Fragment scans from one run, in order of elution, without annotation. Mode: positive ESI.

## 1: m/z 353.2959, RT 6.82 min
266.2766,3
265.2718,11
264.2654,41
256.2512,3
186.0846,3
185.0757,7
184.0724,100
124.9993,3

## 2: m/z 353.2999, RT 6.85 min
265.2707,11
264.2653,37
256.2658,2
185.0777,7
184.0729,100
124.9988,4

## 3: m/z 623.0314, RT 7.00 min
623.0341,96
559.0229,5
558.0171,35
541.0026,11
540.0081,100
494.0029,4
478.9887,5
477.9865,39
475.9945,27
457.9849,9
456.9886,4
455.9875,19
415.9727,16
413.9795,16
411.9862,5
395.9626,6
393.9696,29
373.9687,5
353.9606,5
352.9450,7
351.9509,7
333.9527,6
331.9533,14
329.9589,6
311.9453,4
309.9497,5
291.9436,6
290.9287,8
289.9394,11
287.9491,8
274.9348,4
269.9381,8
247.9335,4
245.9346,6
184.0748,9
125.9909,9

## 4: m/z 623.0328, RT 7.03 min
623.0310,99
558.0165,35
541.0043,15
540.0056,100
494.0105,4
478.9855,6
477.9874,44
475.9964,23
457.9696,7
455.9876,25
415.9713,14
414.9709,4
413.9738,16
395.9665,4
393.9711,33
373.9583,6
353.9503,9
351.9599,7
349.9637,4
331.9426,8
329.9553,6
311.9454,5
309.9524,4
292.9258,6
291.9361,5
290.9275,8
289.9391,5
287.9553,5
287.9395,5
269.9318,3
267.9401,4
248.9783,5
245.9421,6
204.9725,6
184.0719,9
125.9910,5

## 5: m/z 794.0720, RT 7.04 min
783.5617,3
782.5743,6
745.4777,5
725.5508,3
622.4979,3
621.4881,5
607.5615,2
606.5540,10
605.5380,7
186.0771,3
185.0753,13
184.0725,100
146.9789,4

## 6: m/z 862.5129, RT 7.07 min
805.5941,7
805.5538,9
804.5588,45
804.4491,5
746.4775,10
746.4318,5
745.4742,17
727.5315,4
677.5314,4
675.5298,5
669.4457,4
668.4828,4
666.5090,4
622.4899,14
622.4197,10
621.4919,29
621.4219,12
621.3764,4
603.4637,4
599.4891,6
570.2806,4
542.4894,5
523.4761,4
489.2574,5
479.2666,4
478.3338,4
342.2901,5
313.2714,9
283.0225,4
271.9836,5
215.0950,4
208.0000,11
185.0779,10
184.0727,100
146.9806,15
138.0312,5

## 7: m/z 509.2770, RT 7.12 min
509.2741,100
453.2321,11
453.2054,11
247.1272,5
241.1853,4
189.1678,5
184.0753,12
177.0157,6
132.0871,6

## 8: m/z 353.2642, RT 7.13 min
353.2646,5
265.2711,5
264.2682,45
186.0719,2
185.0694,8
184.0737,100
125.0006,15

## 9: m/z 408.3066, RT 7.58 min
391.2576,2
390.2007,2
361.1768,3
353.1652,3
344.2047,3
343.1935,9
343.1627,4
335.1671,10
333.1576,4
331.1307,4
266.2541,2
266.1722,11
265.2679,8
264.2658,58
250.1761,40
248.1526,6
242.9326,2
241.0549,3
206.1497,6
194.1137,3
192.1362,4
192.1201,3
185.0792,7
184.0712,100
183.9909,3
179.1190,3
178.1157,17
166.0608,4
164.1059,8
163.0162,6
162.9881,2
150.0916,9
150.0646,2
136.0723,3
134.0718,2
124.9985,9

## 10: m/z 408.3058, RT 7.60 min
391.2249,2
361.1939,3
351.1476,2
343.1940,8
343.1564,2
336.1519,4
335.1628,11
334.1676,3
334.1364,3
313.2029,2
270.9633,3
266.1768,2
265.2741,7
265.2407,2
264.2697,39
258.0430,3
251.1806,3
250.1744,13
249.1477,3
240.0952,4
236.1589,3
206.1178,2
192.1400,3
186.0699,3
185.0764,9
184.9973,3
184.0726,100
184.0085,3
178.1231,8
164.0229,2
163.0122,6
151.0180,3
150.0914,3
136.0587,2
125.0001,9
108.0376,5

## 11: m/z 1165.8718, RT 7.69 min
810.5991,5
807.5662,3
806.5591,3
805.5591,10
804.5526,18
783.5705,5
783.5322,2
782.5629,17
782.4464,2
781.5505,49
780.5518,100
780.3002,2
759.5760,3
758.5693,6
754.5302,3
746.4862,3
745.4640,5
723.4908,2
722.4785,13
721.4766,33
621.4901,5
598.4855,4
597.4864,17
575.5005,4
185.0778,5
184.0737,47
146.9807,17

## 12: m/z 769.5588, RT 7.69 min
759.5771,4
758.5677,9
754.5432,3
722.4858,4
721.4772,8
626.5151,2
598.4872,3
597.4797,6
185.0725,5
184.0730,100
184.0232,2
146.9826,12

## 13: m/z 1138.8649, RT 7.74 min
783.5533,3
782.5596,14
781.5526,49
780.5524,100
759.5662,2
758.5722,4
754.5298,3
723.4830,3
722.4827,15
721.4773,29
599.4989,3
598.4865,6
597.4841,16
575.4976,4
184.0719,22
146.9819,12

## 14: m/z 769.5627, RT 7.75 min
759.5745,7
758.5693,14
754.5344,2
722.4818,5
721.4757,10
598.4910,4
597.4827,8
575.4854,2
185.0739,6
184.0727,100
146.9812,10

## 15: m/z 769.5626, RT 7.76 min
759.5680,5
758.5678,12
754.5416,3
722.4844,5
721.4807,9
598.4837,4
597.4861,8
575.5028,3
185.0757,6
184.0725,100
146.9827,13

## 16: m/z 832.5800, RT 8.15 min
832.5833,24
830.5645,6
777.5967,4
776.5909,10
775.5007,3
774.5057,11
773.5090,23
772.5043,5
771.4932,10
653.5974,4
652.6061,12
651.5114,6
650.5172,17
649.5109,40
648.4999,10
647.4982,18
628.5433,4
627.5332,10
626.5233,2
625.5151,3
517.2676,3
185.0761,6
184.0728,100
164.9924,3
146.9812,56

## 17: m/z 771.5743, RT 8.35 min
762.5993,2
761.5923,6
760.5825,14
756.5497,3
724.4974,4
723.4914,8
628.5375,3
627.5356,4
600.4993,3
599.4989,7
577.5195,2
185.0760,6
184.0724,100
146.9815,10

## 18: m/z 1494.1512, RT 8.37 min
1494.1591,48
1492.1409,4
1491.1738,2
782.5633,11
774.6129,3
762.5889,7
761.5922,29
760.5843,56
760.4070,3
758.5788,3
756.5549,3
748.5876,5
737.5903,2
736.5765,5
735.5719,23
734.5692,57
734.3801,2
732.5689,3
731.6059,2
198.0917,2
185.0790,6
184.0731,100

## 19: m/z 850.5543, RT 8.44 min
807.9917,4
788.5714,5
786.0590,4
785.4927,4
784.5783,19
783.5742,63
783.4772,5
783.3556,4
782.5688,100
782.4050,5
781.5326,4
780.5535,4
774.5191,4
725.5039,10
724.5012,29
723.4958,73
723.3667,11
664.5580,5
601.4968,8
600.4975,21
600.4114,8
599.4978,58
599.3906,7
597.4892,5
578.5224,17
577.5172,31
577.4744,14
467.2502,5
441.2293,4
239.2190,6
226.1184,4
186.0812,7
184.0726,37
146.9823,89
109.1025,6
106.0677,4

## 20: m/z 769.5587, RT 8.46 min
761.5842,7
760.5804,16
756.5510,3
724.4930,4
723.4921,10
628.5330,2
627.5336,5
600.5026,3
599.4990,8
577.5168,3
185.0761,5
184.0723,100
146.9807,10

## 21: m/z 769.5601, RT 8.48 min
761.5867,6
760.5834,17
756.5481,4
724.4957,4
723.4935,11
628.5397,3
627.5327,4
600.5013,3
599.5004,7
577.5189,3
185.0753,5
184.0721,100
146.9815,11

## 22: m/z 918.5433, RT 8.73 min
850.5354,6
786.5865,5
784.5674,12
784.5067,9
783.5754,51
783.4794,9
782.5692,100
782.4793,17
725.4938,6
724.5042,12
724.3301,6
723.5005,44
603.4999,5
600.4963,21
599.4968,47
599.4187,11
599.3316,6
579.5312,5
578.5107,7
577.5138,20
527.2686,7
416.1735,4
259.1712,8
184.0708,6
164.9884,8
146.9833,68

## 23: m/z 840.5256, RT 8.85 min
840.5268,8
838.6898,5
836.6458,10
836.5872,4
784.5707,11
783.5648,35
782.5639,74
782.4344,8
782.3669,5
780.5137,5
779.6293,5
778.5940,8
777.6185,11
777.5533,6
725.5012,5
724.4901,10
724.3977,5
723.4963,46
721.4960,5
655.5980,6
654.5779,9
653.5979,20
652.6028,6
601.5180,5
600.5093,15
600.4672,5
600.4182,6
599.5085,27
578.5269,6
577.5125,13
504.3440,7
467.2416,7
206.0553,5
185.0731,9
184.0737,100
146.9802,77

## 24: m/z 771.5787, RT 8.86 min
761.5938,7
760.5859,13
756.5603,2
724.4955,4
723.4951,9
600.5052,3
599.5048,6
577.5168,3
185.0764,5
184.0735,100
146.9828,9

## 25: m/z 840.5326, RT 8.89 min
838.4758,4
837.6577,5
836.6802,5
836.5920,4
787.5433,4
784.5709,10
784.5013,4
783.5666,25
782.5709,51
782.4261,3
782.3288,5
781.5323,3
779.5963,4
778.5963,8
777.5872,7
776.5980,4
725.4987,5
724.4948,19
723.4958,30
723.3010,4
654.6404,5
654.5627,9
653.5930,10
652.6109,5
601.5039,3
600.5129,16
599.4979,33
599.3647,4
578.5200,4
577.5151,11
442.2302,3
319.2592,3
185.0747,8
184.0719,100
147.9883,4
146.9812,77

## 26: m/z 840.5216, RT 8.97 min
838.5925,5
837.5911,7
836.6805,5
835.6880,4
784.5444,10
783.5771,37
783.3817,4
782.5685,100
778.5746,5
778.5398,5
777.5978,5
725.4734,15
724.4969,24
723.4902,38
723.4084,11
723.2586,4
655.5667,4
653.6202,13
653.5615,8
601.5144,6
600.4999,20
599.4857,35
599.4082,5
578.5272,13
578.4834,5
577.5131,27
546.8818,7
526.3399,4
467.2481,7
467.1841,4
185.0725,12
185.0377,4
184.0737,91
164.9907,6
147.9848,6
146.9822,78

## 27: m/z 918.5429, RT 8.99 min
785.5691,4
784.5566,11
784.5027,3
783.5708,48
783.3765,4
782.5688,100
782.4373,8
782.3461,3
780.5511,2
725.5103,6
725.4604,3
725.4023,2
724.4937,22
723.4928,49
601.5117,3
601.4770,4
601.4321,2
600.5068,16
599.5014,48
599.3353,3
578.5086,8
577.5198,28
577.4659,8
575.5151,2
526.3263,3
467.2520,2
442.2435,3
264.2514,3
263.2407,2
188.0046,3
184.0728,4
164.9841,4
146.9804,58

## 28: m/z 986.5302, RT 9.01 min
851.5949,4
850.5456,8
849.9525,3
832.5840,3
785.5752,5
784.5782,15
783.5608,51
783.4982,17
783.4254,4
782.5698,100
782.4308,9
726.5353,3
725.4834,8
724.4628,16
724.4058,7
723.4919,35
648.6136,3
601.4943,3
600.4886,12
599.4901,23
599.3726,4
579.5227,5
578.5168,3
577.5186,5
467.2489,4
441.2220,3
184.0730,10
164.9742,3
146.9807,32

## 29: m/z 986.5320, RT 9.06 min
982.6797,3
851.5466,3
850.5388,6
808.6084,3
785.5953,4
785.5370,4
784.5800,11
783.5665,54
783.4147,5
783.3710,4
782.5663,100
782.4016,6
782.3561,3
782.2841,3
780.5392,5
756.5606,5
725.5195,5
724.4966,20
724.4355,6
723.4886,33
600.7160,3
600.4983,9
600.4485,3
599.5031,19
599.4487,3
599.3732,3
578.5274,3
577.5170,7
551.4542,3
184.0685,4
164.9889,5
146.9843,14
146.9384,3
101.0611,3

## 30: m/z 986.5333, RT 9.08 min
851.5402,4
850.5613,5
840.5462,3
785.5979,4
784.5684,17
784.4981,5
783.5714,43
782.5662,100
782.4461,11
781.5532,3
776.5908,3
725.4919,4
724.4963,11
723.4895,34
723.4352,11
600.4891,7
600.4326,4
599.5004,17
599.4122,4
599.3734,3
578.5270,3
577.5191,8
290.1680,3
184.0713,11
166.0017,2
147.9673,2
146.9774,24
95.0864,3

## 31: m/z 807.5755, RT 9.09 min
783.5729,3
782.5630,6
751.5293,3
750.5128,7
749.5110,15
747.4841,3
723.4980,2
627.5387,2
626.5239,6
625.5184,12
623.5085,2
603.5397,4
599.4954,2
185.0757,4
184.0726,100
146.9821,16

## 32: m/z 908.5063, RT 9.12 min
837.6663,5
836.6725,6
784.5618,14
783.5648,28
783.4479,5
782.5612,100
782.4206,6
781.4915,4
777.6281,6
725.5496,4
724.4874,17
724.4309,4
723.4904,39
723.4171,5
600.5115,13
599.5020,18
599.4625,10
599.3828,4
577.5224,10
480.3275,4
164.9858,5
147.9851,11
146.9826,64

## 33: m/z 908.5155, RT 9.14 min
841.5205,6
841.3806,5
840.5329,8
840.4890,5
784.5829,10
784.4975,5
783.5800,45
783.5359,19
783.4443,6
782.5570,100
782.3973,13
777.5464,5
770.5531,5
724.5093,20
724.4000,5
723.5027,61
723.2871,9
655.5984,5
653.6136,5
601.5071,6
600.4984,8
599.4943,37
599.3976,6
578.5236,14
578.4490,6
577.5251,20
265.2226,5
222.2135,5
207.0586,6
184.0737,10
184.0387,6
146.9821,69

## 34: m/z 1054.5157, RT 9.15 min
851.5628,8
850.5454,6
809.5904,7
784.5754,15
783.5698,52
783.4300,4
782.5699,100
782.3851,6
780.5621,7
724.4788,16
724.4396,5
723.4803,21
722.4858,5
601.5099,7
599.4996,14
599.4454,7
577.5446,6
577.4683,5
184.0738,10
148.9702,5
146.9828,20

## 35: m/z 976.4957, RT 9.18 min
850.5883,4
842.5278,8
841.5328,4
840.5190,8
810.5872,6
784.5570,9
783.5660,37
783.4972,13
783.4284,7
782.5753,100
725.5150,5
724.4778,25
724.4225,7
723.4940,25
600.4913,12
599.4905,19
577.5223,7
577.4407,5
184.0711,16
146.9806,30
109.0993,4

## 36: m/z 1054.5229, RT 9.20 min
934.6498,3
851.5260,4
850.5339,7
808.6004,8
784.5612,14
783.5663,33
783.4791,12
782.6979,3
782.5709,100
782.3936,4
781.5405,4
773.4911,3
760.5802,3
757.5546,4
725.4939,5
724.4865,16
724.4312,7
723.4965,23
625.5295,4
601.5262,4
599.4824,11
578.5132,5
577.5084,8
305.9852,4
146.9807,19

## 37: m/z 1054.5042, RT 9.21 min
851.5512,5
850.5709,4
850.4985,4
832.5709,3
784.5658,14
783.5737,56
782.5624,100
782.4084,9
782.3239,3
780.5371,3
725.4785,4
724.4949,11
723.4875,25
723.3734,3
600.4940,4
599.5034,13
599.4136,4
578.5136,4
578.4803,3
577.5200,8
184.0759,5
184.0598,3
146.9803,21

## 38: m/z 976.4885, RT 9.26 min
841.5335,5
840.5492,6
840.5076,8
836.6237,5
832.5963,7
832.5583,5
808.5913,5
784.5869,15
784.4112,6
783.5660,65
782.5636,100
782.4482,13
782.3635,5
774.5261,5
773.5172,6
725.5088,5
724.4973,15
723.5142,22
723.4263,19
649.5049,5
600.5078,16
599.5077,26
577.5237,11
162.0439,5
157.1190,6
147.1141,5
146.9802,31

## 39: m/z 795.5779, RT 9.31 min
784.5862,5
783.5668,20
782.5674,43
782.3652,9
774.5155,5
760.5924,7
759.3549,5
751.5259,5
750.5024,6
749.5242,11
749.4868,6
749.4199,6
740.5291,6
739.4661,9
737.5204,6
736.5114,5
729.5529,5
725.5154,7
724.5239,5
724.4454,6
723.4877,17
655.5650,6
625.5133,13
611.5190,7
603.5200,8
601.5057,5
599.5074,21
474.7958,5
232.0790,6
185.0650,11
184.0731,100
146.9806,60

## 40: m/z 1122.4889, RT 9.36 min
925.4620,4
908.5503,4
900.5737,4
851.5363,7
850.5717,9
850.4851,5
832.5898,5
784.5630,14
783.5677,43
783.3859,4
782.5696,100
782.4210,8
780.5434,5
757.5486,4
756.5363,4
724.5024,13
723.4794,14
649.5403,5
599.4885,14
226.9509,5
188.0081,4
184.0676,8
146.9780,13
136.0757,5
104.1110,5

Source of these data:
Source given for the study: animalia
Acquired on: maXis
Preparation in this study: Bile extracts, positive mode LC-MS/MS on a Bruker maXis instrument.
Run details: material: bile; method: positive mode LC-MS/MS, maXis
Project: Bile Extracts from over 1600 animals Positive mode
